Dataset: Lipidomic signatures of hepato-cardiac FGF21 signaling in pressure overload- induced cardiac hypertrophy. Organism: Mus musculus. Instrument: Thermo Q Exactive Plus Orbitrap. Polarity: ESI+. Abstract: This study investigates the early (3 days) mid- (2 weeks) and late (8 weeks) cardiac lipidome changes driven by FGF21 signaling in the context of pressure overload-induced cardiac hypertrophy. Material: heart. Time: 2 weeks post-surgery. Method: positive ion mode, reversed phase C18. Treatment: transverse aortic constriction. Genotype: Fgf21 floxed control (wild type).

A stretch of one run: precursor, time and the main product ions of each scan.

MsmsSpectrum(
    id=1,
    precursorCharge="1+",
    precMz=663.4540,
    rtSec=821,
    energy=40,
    mz=[57.0708, 91.0548, 251.0460, 327.0773, 383.1400, 439.2019, 495.2645, 551.3276, 607.3906, 663.4527],
    y=[416, 75, 159, 1000, 757, 750, 599, 672, 589, 124]
)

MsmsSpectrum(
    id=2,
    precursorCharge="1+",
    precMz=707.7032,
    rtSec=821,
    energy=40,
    mz=[88.1126, 262.2524],
    y=[1000, 90]
)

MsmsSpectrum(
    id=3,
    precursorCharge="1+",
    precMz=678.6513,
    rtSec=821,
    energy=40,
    mz=[59.0612],
    y=[1000]
)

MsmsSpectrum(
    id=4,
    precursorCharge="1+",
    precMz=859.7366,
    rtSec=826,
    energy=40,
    mz=[60.0816, 86.0969, 98.9844, 124.9998, 184.0730, 385.2717, 386.2738],
    y=[40, 244, 35, 170, 1000, 36, 46]
)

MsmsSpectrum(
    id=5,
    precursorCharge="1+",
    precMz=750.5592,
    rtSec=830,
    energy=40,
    mz=[88.1125],
    y=[1000]
)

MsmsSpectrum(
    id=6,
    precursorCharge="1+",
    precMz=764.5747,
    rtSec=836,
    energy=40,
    mz=[60.0816, 102.1280],
    y=[84, 1000]
)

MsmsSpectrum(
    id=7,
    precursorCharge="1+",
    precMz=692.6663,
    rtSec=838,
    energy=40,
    mz=[59.0612],
    y=[1000]
)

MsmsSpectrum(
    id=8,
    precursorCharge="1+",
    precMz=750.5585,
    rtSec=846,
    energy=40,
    mz=[88.1126],
    y=[1000]
)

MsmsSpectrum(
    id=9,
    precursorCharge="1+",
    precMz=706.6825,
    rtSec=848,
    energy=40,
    mz=[59.0612],
    y=[1000]
)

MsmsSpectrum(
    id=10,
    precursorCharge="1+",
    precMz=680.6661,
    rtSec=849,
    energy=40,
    mz=[59.0612, 88.1125],
    y=[1000, 138]
)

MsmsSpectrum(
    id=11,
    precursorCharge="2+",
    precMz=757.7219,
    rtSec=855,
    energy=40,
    mz=[184.0729, 227.1279, 299.0605, 315.2783, 503.1100, 606.6132, 670.6118, 722.6035, 769.4288, 953.3542],
    y=[914, 316, 501, 301, 304, 513, 1000, 354, 333, 299]
)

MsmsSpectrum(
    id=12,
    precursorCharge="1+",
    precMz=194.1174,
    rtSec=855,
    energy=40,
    mz=[58.0659, 107.0492, 133.0650, 134.0963, 135.0438, 148.1120, 149.0595, 152.0701, 176.1071, 194.1173],
    y=[185, 148, 84, 49, 661, 154, 64, 78, 128, 1000]
)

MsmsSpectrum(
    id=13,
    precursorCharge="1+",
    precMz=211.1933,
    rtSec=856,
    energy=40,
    mz=[88.1125, 151.1119],
    y=[1000, 36]
)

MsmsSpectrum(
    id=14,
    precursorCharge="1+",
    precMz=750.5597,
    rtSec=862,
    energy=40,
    mz=[88.1126],
    y=[1000]
)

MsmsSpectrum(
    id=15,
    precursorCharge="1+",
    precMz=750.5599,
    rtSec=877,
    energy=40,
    mz=[88.1126],
    y=[1000]
)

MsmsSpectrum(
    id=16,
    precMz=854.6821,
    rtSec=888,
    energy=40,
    mz=[60.0816],
    y=[1000]
)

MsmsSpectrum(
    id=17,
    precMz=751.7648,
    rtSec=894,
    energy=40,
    mz=[88.1126, 89.1159],
    y=[1000, 71]
)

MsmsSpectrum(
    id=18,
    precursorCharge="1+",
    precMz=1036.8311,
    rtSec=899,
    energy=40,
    mz=[88.1125],
    y=[1000]
)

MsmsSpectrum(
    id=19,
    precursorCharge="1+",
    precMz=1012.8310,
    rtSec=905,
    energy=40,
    mz=[88.1126],
    y=[1000]
)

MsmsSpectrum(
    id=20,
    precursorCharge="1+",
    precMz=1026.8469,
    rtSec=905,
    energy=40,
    mz=[85.1017, 102.1280],
    y=[194, 1000]
)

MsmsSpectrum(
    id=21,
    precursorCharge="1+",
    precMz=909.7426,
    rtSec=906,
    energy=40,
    mz=[67.0552, 81.0707, 88.1126, 95.0858, 109.1010, 120.1537, 226.7865, 277.7049, 464.8650, 785.2507],
    y=[459, 751, 1000, 412, 353, 357, 359, 349, 404, 393]
)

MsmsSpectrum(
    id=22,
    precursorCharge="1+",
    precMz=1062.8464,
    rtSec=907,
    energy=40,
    mz=[88.1126],
    y=[1000]
)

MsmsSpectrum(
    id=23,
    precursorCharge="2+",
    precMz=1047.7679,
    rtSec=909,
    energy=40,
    mz=[145.0492, 202.1069, 283.2622, 284.1840, 284.2654, 285.1805, 340.3199, 341.3230, 623.4974, 1047.7706],
    y=[293, 600, 904, 99, 148, 182, 1000, 195, 113, 854]
)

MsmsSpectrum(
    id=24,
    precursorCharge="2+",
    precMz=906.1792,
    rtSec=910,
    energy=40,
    mz=[145.0492, 202.1069, 283.2622, 284.2658, 340.3199, 341.3231, 595.4305, 906.1728, 1389.9562, 1390.9622],
    y=[229, 503, 849, 117, 867, 171, 103, 1000, 105, 91]
)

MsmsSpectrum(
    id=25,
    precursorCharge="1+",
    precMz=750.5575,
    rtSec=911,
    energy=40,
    mz=[88.1125],
    y=[1000]
)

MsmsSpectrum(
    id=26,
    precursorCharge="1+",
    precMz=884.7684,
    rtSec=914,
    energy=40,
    mz=[68.0578, 78.8969, 81.0705, 82.0661, 86.9044, 88.1123, 119.9938, 161.9639, 168.8843, 184.0728],
    y=[481, 473, 624, 452, 503, 1000, 506, 460, 480, 944]
)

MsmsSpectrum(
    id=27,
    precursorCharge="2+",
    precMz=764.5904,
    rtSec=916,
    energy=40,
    mz=[123.1169, 184.0736, 202.1069, 283.2628, 340.3208, 453.8394, 493.4251, 577.5192, 623.5072, 764.5884],
    y=[192, 135, 179, 427, 547, 101, 117, 113, 263, 1000]
)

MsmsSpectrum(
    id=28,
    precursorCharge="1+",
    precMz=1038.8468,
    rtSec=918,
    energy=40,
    mz=[88.1126],
    y=[1000]
)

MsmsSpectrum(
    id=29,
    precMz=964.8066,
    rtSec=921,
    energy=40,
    mz=[88.1125],
    y=[1000]
)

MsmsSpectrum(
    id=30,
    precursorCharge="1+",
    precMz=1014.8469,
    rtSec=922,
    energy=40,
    mz=[88.1126],
    y=[1000]
)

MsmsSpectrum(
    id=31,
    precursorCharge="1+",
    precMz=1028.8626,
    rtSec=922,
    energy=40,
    mz=[85.1017, 102.1280],
    y=[204, 1000]
)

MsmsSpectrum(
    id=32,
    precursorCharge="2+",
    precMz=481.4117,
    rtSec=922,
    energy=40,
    mz=[81.0705, 84.0813, 95.0860, 102.0917, 123.1169, 283.2624, 284.2662, 340.3202, 481.4108, 540.4238],
    y=[307, 163, 91, 457, 299, 744, 59, 592, 1000, 143]
)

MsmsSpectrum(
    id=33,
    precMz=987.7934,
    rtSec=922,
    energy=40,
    mz=[88.0895, 88.1128, 98.0087, 102.0923, 102.1284, 123.1164, 410.4453],
    y=[383, 1000, 408, 551, 533, 398, 464]
)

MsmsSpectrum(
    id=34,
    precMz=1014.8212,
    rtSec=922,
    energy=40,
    mz=[88.1125],
    y=[1000]
)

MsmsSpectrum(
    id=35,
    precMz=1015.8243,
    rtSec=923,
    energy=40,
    mz=[88.1125, 89.1158],
    y=[1000, 84]
)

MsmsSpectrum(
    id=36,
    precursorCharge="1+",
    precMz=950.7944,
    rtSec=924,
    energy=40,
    mz=[71.0862, 74.0970, 88.0762, 88.1125],
    y=[62, 40, 53, 1000]
)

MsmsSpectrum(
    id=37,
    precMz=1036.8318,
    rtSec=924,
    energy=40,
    mz=[72.1914, 85.7290, 88.1125, 92.4487, 117.6364, 120.5775, 216.8682, 240.9936, 269.4904],
    y=[514, 544, 1000, 622, 714, 538, 532, 542, 584]
)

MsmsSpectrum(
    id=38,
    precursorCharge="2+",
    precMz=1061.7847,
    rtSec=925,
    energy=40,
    mz=[202.1069, 283.2625, 284.1852, 285.1801, 311.2939, 324.2154, 340.3201, 341.3243, 368.3510, 1061.7826],
    y=[477, 335, 73, 99, 260, 81, 374, 71, 394, 1000]
)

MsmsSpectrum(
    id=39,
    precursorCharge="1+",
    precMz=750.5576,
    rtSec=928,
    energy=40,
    mz=[88.1126],
    y=[1000]
)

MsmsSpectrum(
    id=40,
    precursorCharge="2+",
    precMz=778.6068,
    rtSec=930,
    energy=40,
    mz=[123.1168, 145.0493, 202.1070, 283.2624, 311.2936, 340.3201, 341.3233, 368.3514, 453.8407, 778.6049],
    y=[247, 212, 382, 397, 364, 430, 86, 409, 87, 1000]
)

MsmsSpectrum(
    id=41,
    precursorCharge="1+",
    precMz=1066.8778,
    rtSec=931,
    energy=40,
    mz=[88.1126],
    y=[1000]
)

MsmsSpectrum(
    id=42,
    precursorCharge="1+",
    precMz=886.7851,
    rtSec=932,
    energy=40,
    mz=[67.0549, 74.0971, 119.0864, 184.0716, 262.2508, 264.2677, 270.9436, 611.2816, 731.6455, 737.4619],
    y=[744, 837, 860, 909, 1000, 919, 782, 805, 924, 924]
)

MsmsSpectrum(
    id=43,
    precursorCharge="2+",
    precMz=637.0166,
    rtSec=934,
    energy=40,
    mz=[102.0916, 123.1168, 145.0493, 202.1069, 283.2623, 311.2935, 340.3200, 368.3513, 637.0167, 823.6009],
    y=[352, 140, 73, 128, 239, 218, 246, 244, 1000, 68]
)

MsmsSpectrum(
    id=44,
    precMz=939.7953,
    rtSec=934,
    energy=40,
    mz=[88.1126, 89.1156, 262.2524],
    y=[1000, 118, 63]
)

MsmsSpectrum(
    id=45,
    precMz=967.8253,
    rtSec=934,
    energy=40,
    mz=[88.1126, 89.1156],
    y=[1000, 90]
)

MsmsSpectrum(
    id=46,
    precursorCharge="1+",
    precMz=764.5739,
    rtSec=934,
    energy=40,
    mz=[60.0816, 102.1280],
    y=[83, 1000]
)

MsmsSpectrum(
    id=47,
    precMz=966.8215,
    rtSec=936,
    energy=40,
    mz=[88.1126],
    y=[1000]
)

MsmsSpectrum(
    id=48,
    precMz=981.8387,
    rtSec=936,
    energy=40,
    mz=[85.1017, 102.1281, 103.1312],
    y=[178, 1000, 101]
)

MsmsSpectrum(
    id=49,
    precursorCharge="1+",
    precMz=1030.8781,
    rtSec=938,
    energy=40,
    mz=[85.1017, 102.1280],
    y=[188, 1000]
)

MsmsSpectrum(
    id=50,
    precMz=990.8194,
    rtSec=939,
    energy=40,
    mz=[88.1126],
    y=[1000]
)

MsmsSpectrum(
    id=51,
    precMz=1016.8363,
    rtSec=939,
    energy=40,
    mz=[88.1125],
    y=[1000]
)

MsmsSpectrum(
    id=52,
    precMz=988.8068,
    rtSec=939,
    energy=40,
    mz=[88.1125, 102.1277, 125.0967, 178.1665, 252.8965, 318.1442, 329.7032, 409.2832, 492.9551, 925.9996],
    y=[1000, 497, 315, 317, 304, 338, 381, 347, 314, 387]
)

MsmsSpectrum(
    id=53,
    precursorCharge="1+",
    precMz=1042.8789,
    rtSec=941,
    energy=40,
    mz=[88.1126, 184.0729],
    y=[1000, 35]
)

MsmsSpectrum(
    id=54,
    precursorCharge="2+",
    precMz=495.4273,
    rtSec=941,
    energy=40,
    mz=[81.0704, 84.0813, 95.0859, 102.0916, 123.1168, 283.2623, 311.2935, 340.3200, 368.3513, 495.4267],
    y=[240, 142, 77, 425, 260, 316, 292, 271, 230, 1000]
)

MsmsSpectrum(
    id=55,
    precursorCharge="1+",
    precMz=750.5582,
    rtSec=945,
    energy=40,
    mz=[88.1126],
    y=[1000]
)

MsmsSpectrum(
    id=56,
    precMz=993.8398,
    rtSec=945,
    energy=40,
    mz=[88.1126, 89.1158],
    y=[1000, 84]
)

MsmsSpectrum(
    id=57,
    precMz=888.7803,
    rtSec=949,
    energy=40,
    mz=[67.0551, 69.0705, 88.1125, 95.0860, 109.1016, 206.0089, 264.2688, 608.5912, 644.4254, 656.0662],
    y=[740, 537, 583, 1000, 591, 527, 822, 742, 583, 531]
)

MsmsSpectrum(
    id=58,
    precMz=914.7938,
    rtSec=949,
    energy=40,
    mz=[67.0549, 74.0970, 81.0708, 95.0861, 195.0226, 262.2521, 264.2686, 277.2166, 597.5303, 599.4924],
    y=[1000, 774, 653, 726, 527, 571, 653, 911, 469, 512]
)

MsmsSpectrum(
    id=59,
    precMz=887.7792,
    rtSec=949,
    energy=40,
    mz=[67.0549, 81.0703, 84.0813, 88.1124, 95.0859, 110.0322, 234.9218, 328.2836, 589.5211, 590.5212],
    y=[667, 1000, 425, 489, 712, 372, 365, 388, 501, 591]
)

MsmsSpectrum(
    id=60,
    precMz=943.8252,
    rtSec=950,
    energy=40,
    mz=[88.1125, 89.1157],
    y=[1000, 89]
)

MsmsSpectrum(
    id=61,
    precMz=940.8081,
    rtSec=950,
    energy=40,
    mz=[82.0655, 99.1060, 164.8842, 264.2684, 351.8665, 389.3975, 909.0895],
    y=[235, 229, 245, 1000, 311, 274, 322]
)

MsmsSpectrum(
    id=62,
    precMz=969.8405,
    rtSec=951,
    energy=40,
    mz=[88.1126, 89.1157],
    y=[1000, 82]
)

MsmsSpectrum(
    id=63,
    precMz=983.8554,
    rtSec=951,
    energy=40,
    mz=[85.1017, 102.1280, 103.1311],
    y=[142, 1000, 101]
)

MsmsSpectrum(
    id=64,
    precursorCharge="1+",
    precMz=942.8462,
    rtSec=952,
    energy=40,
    mz=[88.1126],
    y=[1000]
)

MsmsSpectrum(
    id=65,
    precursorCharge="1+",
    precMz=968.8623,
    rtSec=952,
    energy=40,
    mz=[88.1126],
    y=[1000]
)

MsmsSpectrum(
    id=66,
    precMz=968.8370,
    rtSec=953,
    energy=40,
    mz=[88.1125],
    y=[1000]
)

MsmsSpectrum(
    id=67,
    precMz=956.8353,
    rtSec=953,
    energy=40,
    mz=[74.0971, 85.1017, 102.1280],
    y=[116, 166, 1000]
)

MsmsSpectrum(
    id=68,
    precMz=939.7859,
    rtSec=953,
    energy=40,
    mz=[67.0548, 69.0705, 79.0549, 81.0701, 88.1122, 91.0545, 119.0854, 121.1012, 591.5252, 652.5304],
    y=[909, 409, 580, 1000, 458, 528, 360, 450, 381, 384]
)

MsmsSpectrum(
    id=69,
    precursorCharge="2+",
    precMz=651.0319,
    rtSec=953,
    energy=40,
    mz=[91.0546, 95.0860, 102.0916, 123.1167, 145.0491, 202.1069, 311.2933, 368.3512, 651.0323, 851.6314],
    y=[45, 66, 345, 161, 89, 131, 411, 447, 1000, 129]
)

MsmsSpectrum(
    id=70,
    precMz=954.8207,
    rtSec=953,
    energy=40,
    mz=[74.0971],
    y=[1000]
)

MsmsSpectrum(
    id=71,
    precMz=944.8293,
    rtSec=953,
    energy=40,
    mz=[88.1126, 89.1158, 102.1281],
    y=[1000, 173, 36]
)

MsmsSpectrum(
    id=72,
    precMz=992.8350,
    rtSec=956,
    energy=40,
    mz=[88.1126],
    y=[1000]
)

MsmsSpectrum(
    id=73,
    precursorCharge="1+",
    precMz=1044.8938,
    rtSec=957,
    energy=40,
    mz=[88.1126],
    y=[1000]
)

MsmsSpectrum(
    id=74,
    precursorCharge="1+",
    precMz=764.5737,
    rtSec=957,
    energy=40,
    mz=[60.0817, 102.1280],
    y=[88, 1000]
)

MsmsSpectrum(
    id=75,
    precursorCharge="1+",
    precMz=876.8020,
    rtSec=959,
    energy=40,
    mz=[67.0548, 81.0704, 88.1126, 95.0857, 182.8006, 184.0735, 578.5154, 669.9078, 714.6570, 875.0722],
    y=[589, 673, 1000, 547, 364, 417, 445, 350, 369, 425]
)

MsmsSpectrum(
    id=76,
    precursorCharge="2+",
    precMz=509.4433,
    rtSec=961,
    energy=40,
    mz=[81.0705, 84.0813, 95.0858, 102.0916, 123.1168, 311.2935, 368.3514, 369.3553, 509.4419, 568.4568],
    y=[212, 133, 69, 331, 236, 482, 372, 57, 1000, 108]
)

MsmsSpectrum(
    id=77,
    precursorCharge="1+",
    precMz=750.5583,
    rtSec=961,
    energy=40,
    mz=[88.1126],
    y=[1000]
)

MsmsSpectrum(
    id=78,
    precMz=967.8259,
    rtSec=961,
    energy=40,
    mz=[74.0972, 88.1127, 89.0006, 102.1280, 214.0582, 321.7704, 647.2253, 722.9546, 906.8741],
    y=[1000, 611, 366, 508, 478, 390, 487, 451, 506]
)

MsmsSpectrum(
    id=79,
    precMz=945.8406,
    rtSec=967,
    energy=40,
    mz=[88.1125, 89.1157],
    y=[1000, 85]
)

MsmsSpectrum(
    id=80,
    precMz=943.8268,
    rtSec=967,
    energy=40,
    mz=[88.1126, 264.2683, 280.8467, 615.1016],
    y=[483, 1000, 324, 390]
)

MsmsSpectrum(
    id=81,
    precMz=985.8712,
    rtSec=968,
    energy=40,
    mz=[85.1017, 102.1281, 103.1312],
    y=[143, 1000, 105]
)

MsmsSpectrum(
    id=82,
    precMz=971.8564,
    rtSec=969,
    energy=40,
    mz=[88.1126, 89.1157],
    y=[1000, 85]
)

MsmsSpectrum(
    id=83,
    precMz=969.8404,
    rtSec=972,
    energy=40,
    mz=[67.0551, 81.0704, 88.1128, 222.7665, 822.2442],
    y=[505, 329, 1000, 396, 407]
)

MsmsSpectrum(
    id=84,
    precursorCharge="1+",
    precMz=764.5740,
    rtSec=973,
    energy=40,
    mz=[60.0817, 102.1281],
    y=[88, 1000]
)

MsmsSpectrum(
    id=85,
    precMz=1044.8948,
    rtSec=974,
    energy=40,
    mz=[88.1127, 184.0737, 185.0143, 397.8254, 744.1342, 932.1475, 936.9703, 959.7590],
    y=[949, 741, 684, 712, 687, 782, 811, 1000]
)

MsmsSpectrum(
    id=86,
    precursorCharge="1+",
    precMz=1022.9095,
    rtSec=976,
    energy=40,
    mz=[88.1126, 102.1280],
    y=[1000, 35]
)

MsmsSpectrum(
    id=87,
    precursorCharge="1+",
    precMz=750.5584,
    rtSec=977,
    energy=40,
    mz=[88.1126],
    y=[1000]
)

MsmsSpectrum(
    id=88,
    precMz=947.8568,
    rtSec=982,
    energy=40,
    mz=[88.1126, 89.1157],
    y=[1000, 90]
)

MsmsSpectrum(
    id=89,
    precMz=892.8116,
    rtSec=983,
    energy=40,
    mz=[64.0053, 66.9970, 88.1127, 95.0861, 184.0731, 398.8786, 506.3668, 510.8665],
    y=[597, 605, 1000, 703, 734, 685, 690, 730]
)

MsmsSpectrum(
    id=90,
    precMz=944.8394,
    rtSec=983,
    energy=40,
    mz=[85.9068, 148.8098, 148.8215, 336.8677, 466.8779],
    y=[653, 691, 772, 846, 1000]
)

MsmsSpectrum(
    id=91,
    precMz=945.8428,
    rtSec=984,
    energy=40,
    mz=[67.0549, 79.0545, 88.1123, 102.1279, 202.9036, 501.7164, 522.7450, 565.5313],
    y=[653, 509, 1000, 514, 430, 459, 483, 495]
)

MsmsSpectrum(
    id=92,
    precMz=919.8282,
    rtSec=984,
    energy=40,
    mz=[183.1700, 459.3925, 660.1115, 730.7928],
    y=[858, 855, 962, 1000]
)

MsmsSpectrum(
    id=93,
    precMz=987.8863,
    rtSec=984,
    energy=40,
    mz=[85.1017, 102.1281, 103.1312],
    y=[184, 1000, 101]
)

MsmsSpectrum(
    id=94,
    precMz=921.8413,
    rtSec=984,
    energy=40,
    mz=[88.1126, 89.1158],
    y=[1000, 93]
)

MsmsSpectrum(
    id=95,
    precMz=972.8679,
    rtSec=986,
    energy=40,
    mz=[88.1126],
    y=[1000]
)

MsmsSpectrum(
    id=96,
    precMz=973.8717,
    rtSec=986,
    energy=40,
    mz=[88.1126, 89.1158],
    y=[1000, 89]
)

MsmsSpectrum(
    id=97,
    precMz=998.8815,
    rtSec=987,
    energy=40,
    mz=[88.1126],
    y=[1000]
)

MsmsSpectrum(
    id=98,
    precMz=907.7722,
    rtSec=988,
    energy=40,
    mz=[67.0550, 74.0972, 81.0705, 88.1126, 93.0699, 95.0858, 98.0009, 623.6133, 819.6102, 907.7668],
    y=[66, 80, 69, 61, 60, 85, 58, 66, 57, 1000]
)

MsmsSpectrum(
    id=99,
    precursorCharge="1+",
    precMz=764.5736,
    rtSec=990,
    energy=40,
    mz=[60.0816, 102.1280],
    y=[90, 1000]
)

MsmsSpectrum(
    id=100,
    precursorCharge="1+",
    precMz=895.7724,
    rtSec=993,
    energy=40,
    mz=[67.0548, 81.0705, 83.0862, 88.1126, 95.0861, 102.1283, 109.1014, 628.6313, 693.5956, 895.7678],
    y=[77, 115, 62, 62, 89, 52, 43, 42, 46, 1000]
)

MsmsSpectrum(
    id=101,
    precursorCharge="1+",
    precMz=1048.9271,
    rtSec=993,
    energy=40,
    mz=[74.0969, 88.1127, 102.1282, 162.7984, 320.2411, 332.0223, 578.4131, 823.5196, 1031.8582, 1039.0358],
    y=[593, 978, 1000, 384, 410, 396, 431, 397, 416, 375]
)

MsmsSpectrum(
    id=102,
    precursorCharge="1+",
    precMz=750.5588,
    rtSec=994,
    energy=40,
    mz=[88.1126],
    y=[1000]
)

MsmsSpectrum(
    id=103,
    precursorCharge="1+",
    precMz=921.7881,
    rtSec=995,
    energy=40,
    mz=[71.0863, 81.0704, 85.1016, 88.1126, 95.0860, 102.1278, 151.1203, 197.2515, 250.1385, 921.7799],
    y=[118, 240, 104, 329, 127, 138, 120, 100, 90, 1000]
)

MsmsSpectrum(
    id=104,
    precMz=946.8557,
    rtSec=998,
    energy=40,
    mz=[88.1126, 209.2646, 211.2544, 230.8595, 389.3551, 460.1892, 515.5905, 784.1063],
    y=[1000, 526, 498, 520, 558, 493, 541, 535]
)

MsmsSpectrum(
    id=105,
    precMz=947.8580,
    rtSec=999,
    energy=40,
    mz=[67.0551, 81.0705, 88.1125, 118.8665, 130.1529, 316.9805],
    y=[732, 812, 1000, 541, 526, 694]
)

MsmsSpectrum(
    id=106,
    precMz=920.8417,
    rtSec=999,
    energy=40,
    mz=[67.0548, 69.0705, 81.0705, 88.1125, 107.9754, 121.0638, 314.2037, 552.3325, 668.9342, 902.5087],
    y=[376, 429, 819, 1000, 373, 321, 352, 326, 374, 371]
)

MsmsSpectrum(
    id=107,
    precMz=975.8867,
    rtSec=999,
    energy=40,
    mz=[88.1126, 89.1158],
    y=[1000, 92]
)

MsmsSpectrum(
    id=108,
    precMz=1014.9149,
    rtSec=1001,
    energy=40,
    mz=[85.1017, 102.1281],
    y=[213, 1000]
)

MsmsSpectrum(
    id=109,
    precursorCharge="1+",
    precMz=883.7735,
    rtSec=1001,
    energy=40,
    mz=[69.0703, 81.0704, 83.0859, 88.1125, 95.0861, 114.0912, 123.0701, 677.8071, 883.7683],
    y=[133, 176, 170, 250, 231, 141, 137, 178, 1000]
)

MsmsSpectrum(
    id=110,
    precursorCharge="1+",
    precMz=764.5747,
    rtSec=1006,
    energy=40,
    mz=[60.0816, 102.1281],
    y=[77, 1000]
)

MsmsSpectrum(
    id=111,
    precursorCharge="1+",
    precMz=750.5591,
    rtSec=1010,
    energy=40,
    mz=[88.1126],
    y=[1000]
)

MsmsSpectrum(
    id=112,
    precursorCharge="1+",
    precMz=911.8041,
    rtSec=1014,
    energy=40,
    mz=[67.0551, 69.0707, 71.0861, 81.0706, 83.0864, 95.0856, 223.9292, 638.0208, 891.2703, 911.7986],
    y=[56, 36, 32, 57, 41, 54, 31, 29, 31, 1000]
)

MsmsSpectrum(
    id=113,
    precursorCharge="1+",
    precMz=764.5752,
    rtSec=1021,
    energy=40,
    mz=[60.0817, 102.1281],
    y=[87, 1000]
)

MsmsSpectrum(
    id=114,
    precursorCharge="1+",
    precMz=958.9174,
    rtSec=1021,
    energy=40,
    mz=[67.0547, 69.0706, 81.0705, 83.0861, 102.1280, 628.5622, 631.5615, 643.7742, 659.6020, 740.3421],
    y=[402, 496, 561, 368, 1000, 388, 658, 414, 517, 383]
)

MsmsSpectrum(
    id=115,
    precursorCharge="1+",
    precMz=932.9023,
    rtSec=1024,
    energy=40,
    mz=[88.1127, 102.1281, 115.9652, 203.9494, 321.9193, 400.3007, 609.9230],
    y=[1000, 974, 639, 727, 678, 677, 643]
)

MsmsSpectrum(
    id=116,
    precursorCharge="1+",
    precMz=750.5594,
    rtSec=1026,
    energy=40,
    mz=[88.1125],
    y=[1000]
)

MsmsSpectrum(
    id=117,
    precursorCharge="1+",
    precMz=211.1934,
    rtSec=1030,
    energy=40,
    mz=[88.1126],
    y=[1000]
)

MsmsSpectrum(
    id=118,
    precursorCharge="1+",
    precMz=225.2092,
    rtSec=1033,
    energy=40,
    mz=[60.0816, 88.1126, 102.1281],
    y=[73, 196, 1000]
)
